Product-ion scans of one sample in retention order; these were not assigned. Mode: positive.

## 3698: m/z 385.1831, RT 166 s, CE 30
88.112:0.696
109.064:0.659
123.042:1.000
156.162:0.705
187.782:0.614

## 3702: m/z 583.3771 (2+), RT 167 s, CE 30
123.117:0.288
128.107:0.054
166.159:0.073
202.107:0.201
216.123:0.436
284.185:0.131
285.183:0.078
298.202:0.105
334.728:0.208
335.229:0.054
375.767:0.204
376.268:0.076
385.271:0.076
432.783:0.117
433.287:0.050
476.317:0.396
476.819:0.200
485.285:0.122
499.300:0.051
567.360:0.062
583.377:1.000
585.373:0.070
699.409:0.057
768.466:0.076
868.555:0.149
869.548:0.057
982.582:0.252
983.587:0.144

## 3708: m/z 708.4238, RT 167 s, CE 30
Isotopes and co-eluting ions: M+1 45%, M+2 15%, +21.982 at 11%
86.096:0.032
104.107:0.021
184.073:1.000
185.077:0.023
708.428:0.032

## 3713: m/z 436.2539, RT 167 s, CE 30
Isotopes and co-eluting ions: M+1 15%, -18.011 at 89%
95.930:0.699
99.044:1.000
118.880:0.729
184.073:0.735
258.056:0.707

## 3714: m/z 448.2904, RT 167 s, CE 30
61.348:0.199
62.440:0.194
75.662:0.189
79.293:0.183
88.112:1.000

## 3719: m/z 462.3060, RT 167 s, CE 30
62.959:0.518
65.684:0.497
69.126:0.569
72.656:0.534
77.669:0.576
88.112:1.000
103.762:0.577
104.703:0.502
139.525:0.524
229.023:0.493

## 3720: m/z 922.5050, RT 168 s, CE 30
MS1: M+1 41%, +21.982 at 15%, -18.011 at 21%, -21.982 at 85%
104.107:0.020
125.000:0.037
184.073:1.000
185.076:0.030

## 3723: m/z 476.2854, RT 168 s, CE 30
56.653:1.000
64.717:0.805
66.481:0.901
82.534:0.841
100.000:0.821
101.060:0.896
225.686:0.809

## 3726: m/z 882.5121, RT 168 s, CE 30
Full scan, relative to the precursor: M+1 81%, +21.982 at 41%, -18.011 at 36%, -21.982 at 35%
112.154:0.021
125.000:0.029
184.052:0.043
184.073:1.000
185.077:0.035
757.257:0.022

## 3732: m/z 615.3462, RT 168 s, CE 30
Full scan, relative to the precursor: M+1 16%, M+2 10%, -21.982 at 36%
89.059:1.000
113.059:0.293
133.086:0.729
177.113:0.439
276.004:0.360

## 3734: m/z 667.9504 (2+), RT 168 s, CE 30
166.159:0.048
184.073:0.253
184.169:0.192
202.107:0.093
284.186:0.051
285.182:0.044
302.196:0.057
325.723:0.028
334.727:0.037
375.767:0.086
376.268:0.033
385.270:0.100
467.353:0.030
476.316:0.133
476.819:0.058
485.282:0.050
517.356:0.214
517.857:0.116
567.363:0.037
617.906:0.070
618.408:0.058
667.950:1.000
768.462:0.049
868.552:0.109
869.558:0.046
1051.641:0.032
1151.731:0.193
1152.731:0.113

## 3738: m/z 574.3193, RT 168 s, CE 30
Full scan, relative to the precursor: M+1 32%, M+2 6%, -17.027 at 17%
70.972:0.022
95.049:0.024
119.085:1.000
129.055:0.032
133.065:0.071
145.030:0.027
159.049:0.033
171.047:0.031
185.099:0.026
186.973:0.026
189.063:0.025
271.137:0.103
421.203:0.027

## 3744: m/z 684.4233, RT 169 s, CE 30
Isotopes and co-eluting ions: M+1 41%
86.096:0.045
184.073:1.000
185.076:0.029
501.320:0.028
625.312:0.028

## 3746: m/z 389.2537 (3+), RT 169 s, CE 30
135.081:0.453
153.160:0.480
169.085:0.754
193.139:1.000
202.107:0.741
727.914:0.462
841.339:0.417

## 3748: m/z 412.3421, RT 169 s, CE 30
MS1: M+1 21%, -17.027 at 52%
85.028:0.622
88.112:0.385
104.033:0.296
130.997:0.266
153.040:0.293
406.439:0.288
412.344:1.000

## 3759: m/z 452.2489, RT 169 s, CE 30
68.059:1.000
89.060:0.906
149.146:0.715
251.263:0.665
258.256:0.684

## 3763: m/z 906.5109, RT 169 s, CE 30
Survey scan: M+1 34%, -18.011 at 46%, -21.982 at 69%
184.073:1.000
185.077:0.041
723.441:0.034

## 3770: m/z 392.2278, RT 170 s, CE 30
88.112:1.000
97.065:0.623
101.892:0.499
113.060:0.538
129.020:0.473
149.024:0.913
184.073:0.537
284.262:0.529

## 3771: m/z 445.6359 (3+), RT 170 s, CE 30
184.170:0.332
202.106:0.600
234.177:0.319
284.680:0.266
326.228:0.244
334.729:0.849
345.244:0.304
412.274:0.364
445.639:1.000
523.761:0.252
576.374:0.452
585.377:0.819
865.248:0.247
959.752:0.251

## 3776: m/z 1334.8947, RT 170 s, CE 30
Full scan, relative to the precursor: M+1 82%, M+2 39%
166.159:0.063
184.169:0.270
219.200:0.045
285.182:0.110
350.817:0.049
385.271:0.203
388.003:0.050
467.344:0.125
668.445:0.139
750.519:0.084
941.699:0.058
951.620:0.107
1033.706:0.078
1234.815:0.080
1334.896:1.000

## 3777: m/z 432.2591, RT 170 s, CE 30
88.112:1.000
119.086:0.867
123.081:0.474
125.984:0.318
236.920:0.305

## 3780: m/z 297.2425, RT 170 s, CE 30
95.085:0.890
98.924:0.752
109.101:0.923
123.117:0.873
141.985:0.733
297.239:1.000

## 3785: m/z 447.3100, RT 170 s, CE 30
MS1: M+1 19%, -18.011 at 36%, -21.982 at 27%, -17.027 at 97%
53.656:0.825
60.209:0.874
75.901:0.826
87.181:0.867
88.112:0.872
101.676:0.910
151.250:0.829
166.839:1.000

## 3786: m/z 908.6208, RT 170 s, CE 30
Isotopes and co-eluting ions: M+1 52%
166.160:0.035
184.073:1.000
185.077:0.041
216.125:0.027
298.201:0.044
328.249:0.023
499.302:0.022
581.380:0.051
908.626:0.280

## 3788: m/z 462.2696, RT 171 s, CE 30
88.111:0.877
95.086:0.815
97.064:1.000
103.853:0.740
112.050:0.772

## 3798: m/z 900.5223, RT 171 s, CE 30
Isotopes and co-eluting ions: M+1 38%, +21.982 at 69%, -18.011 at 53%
184.073:1.000
185.076:0.025

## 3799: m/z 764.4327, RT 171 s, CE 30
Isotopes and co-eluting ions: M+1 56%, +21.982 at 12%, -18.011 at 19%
86.096:0.027
184.052:0.030
184.073:1.000
226.270:0.023
674.406:0.058
764.440:0.043

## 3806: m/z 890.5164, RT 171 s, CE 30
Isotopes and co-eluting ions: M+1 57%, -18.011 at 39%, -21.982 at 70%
184.073:1.000
185.076:0.027
707.444:0.022
890.519:0.035

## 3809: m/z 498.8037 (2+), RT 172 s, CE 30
110.845:0.055
119.235:0.055
120.722:0.057
123.117:0.371
146.552:0.057
151.386:0.061
159.066:0.069
176.092:0.088
184.074:0.079
184.133:0.072
202.108:0.202
216.123:1.000
217.128:0.150
250.155:0.074
284.186:0.129
284.684:0.233
285.184:0.072
291.193:0.135
298.201:0.091
391.744:0.389
392.246:0.195
416.236:0.056
485.283:0.127
498.806:0.334
699.407:0.246

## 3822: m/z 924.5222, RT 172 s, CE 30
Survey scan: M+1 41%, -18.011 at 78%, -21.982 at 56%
184.073:1.000
185.077:0.030

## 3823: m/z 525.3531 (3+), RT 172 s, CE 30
151.709:0.186
202.108:0.440
284.188:0.187
311.512:0.190
312.715:0.494
334.728:0.604
408.773:0.184
428.349:0.199
454.301:0.263
485.287:0.188
525.361:1.000
695.936:0.229
847.023:0.207

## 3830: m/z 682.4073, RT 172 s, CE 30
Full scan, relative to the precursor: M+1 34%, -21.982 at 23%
86.096:0.050
178.882:0.025
184.052:0.053
184.073:1.000
185.076:0.033
390.294:0.028
499.307:0.045

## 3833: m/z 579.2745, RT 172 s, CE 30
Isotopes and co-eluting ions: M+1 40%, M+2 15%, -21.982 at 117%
114.133:0.029
184.073:0.111
261.984:0.029
561.264:0.148
579.274:1.000

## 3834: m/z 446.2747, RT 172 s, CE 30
75.071:0.321
88.112:0.691
102.091:1.000
102.128:0.332
123.117:0.994
133.865:0.290
202.107:0.485
310.202:0.291
334.726:0.868

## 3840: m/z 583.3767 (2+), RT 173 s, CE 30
123.116:0.188
159.066:0.050
166.159:0.055
184.170:0.255
202.107:0.142
216.123:0.668
217.127:0.079
284.184:0.092
285.182:0.093
298.201:0.065
325.722:0.101
334.727:0.083
375.767:0.197
376.270:0.069
385.269:0.070
391.743:0.062
432.781:0.223
433.284:0.070
476.316:0.176
476.817:0.095
485.283:0.061
533.336:0.088
583.377:1.000
699.407:0.086
768.462:0.067
868.555:0.218
869.556:0.106
983.576:0.051

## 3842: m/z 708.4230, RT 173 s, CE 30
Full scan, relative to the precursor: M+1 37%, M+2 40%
86.096:0.029
184.073:1.000
708.428:0.037

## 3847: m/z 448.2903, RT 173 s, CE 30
88.112:1.000
99.044:0.240
291.295:0.238
298.843:0.210

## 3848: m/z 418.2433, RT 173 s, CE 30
59.060:1.000
88.112:0.882
102.128:0.826
123.116:0.916

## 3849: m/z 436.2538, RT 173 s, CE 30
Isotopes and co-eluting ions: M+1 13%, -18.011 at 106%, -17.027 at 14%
82.902:0.510
83.086:0.592
97.064:0.552
99.044:0.511
184.073:1.000

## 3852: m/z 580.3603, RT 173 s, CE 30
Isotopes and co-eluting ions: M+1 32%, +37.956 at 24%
88.112:0.061
109.977:0.052
133.962:0.053
184.073:1.000
222.274:0.046
253.100:0.053
254.064:0.047
350.115:0.048
353.359:0.048
562.265:0.112

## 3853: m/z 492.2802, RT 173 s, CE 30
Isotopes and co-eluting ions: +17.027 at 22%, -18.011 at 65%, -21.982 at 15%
83.086:1.000
88.112:0.921
242.806:0.862
425.328:0.964

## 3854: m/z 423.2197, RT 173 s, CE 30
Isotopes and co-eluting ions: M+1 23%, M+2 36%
59.060:1.000
68.698:0.667
130.600:0.745
135.117:0.725

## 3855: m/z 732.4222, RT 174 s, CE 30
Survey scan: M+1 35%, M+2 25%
86.097:0.036
133.086:0.022
184.073:1.000
732.430:0.021

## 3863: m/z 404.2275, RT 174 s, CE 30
88.112:0.492
283.266:0.350
284.266:1.000
285.270:0.321

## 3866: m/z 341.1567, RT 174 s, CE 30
101.060:1.000
105.972:0.853
111.080:0.832
132.114:0.887
172.946:0.856
285.358:0.972

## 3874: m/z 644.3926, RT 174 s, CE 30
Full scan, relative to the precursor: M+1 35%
86.096:0.028
88.112:0.102
138.128:0.025
184.073:1.000
644.392:0.040

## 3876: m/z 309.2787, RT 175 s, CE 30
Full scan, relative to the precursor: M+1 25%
65.897:0.299
69.070:0.476
83.085:0.366
95.086:0.428
109.101:0.745
123.081:0.408
123.117:0.862
137.133:0.647
139.113:0.249
149.132:0.479
167.144:0.301
197.191:0.694
309.280:1.000

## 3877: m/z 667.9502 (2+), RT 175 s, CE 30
166.159:0.058
184.073:0.127
184.169:0.362
202.108:0.077
284.185:0.047
285.181:0.066
302.197:0.036
325.723:0.054
326.224:0.042
334.729:0.032
367.262:0.035
375.768:0.086
385.271:0.097
426.273:0.037
467.309:0.045
476.317:0.157
476.820:0.076
517.356:0.355
517.857:0.223
518.358:0.032
567.360:0.044
617.904:0.172
618.406:0.120
667.951:1.000
868.554:0.161
869.554:0.055
1151.728:0.124
1152.738:0.065

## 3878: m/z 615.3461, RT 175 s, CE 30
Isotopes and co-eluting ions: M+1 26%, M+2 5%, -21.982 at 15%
89.060:1.000
119.085:0.313
133.086:0.530
280.170:0.220

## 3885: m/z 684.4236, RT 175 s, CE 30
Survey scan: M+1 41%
86.096:0.038
184.073:1.000
501.320:0.021
684.418:0.024

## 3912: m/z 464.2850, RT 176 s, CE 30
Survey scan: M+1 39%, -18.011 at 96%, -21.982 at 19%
50.178:0.773
51.591:0.758
53.313:1.000
99.044:0.905
123.080:0.798
184.075:0.808
200.349:0.858
241.389:0.794
380.497:0.841

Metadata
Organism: Caenorhabditis elegans
Acquired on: Thermo Orbitrap ID-X Tribrid
Medium: NGM plates with OP50, 51 mM NaCl
Time: day 1 adult
Genotype: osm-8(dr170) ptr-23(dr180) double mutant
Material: whole worms (day 1 adults)
Method: positive mode lipidomics, C18
This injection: sample source: C.Elegans tissue
Title: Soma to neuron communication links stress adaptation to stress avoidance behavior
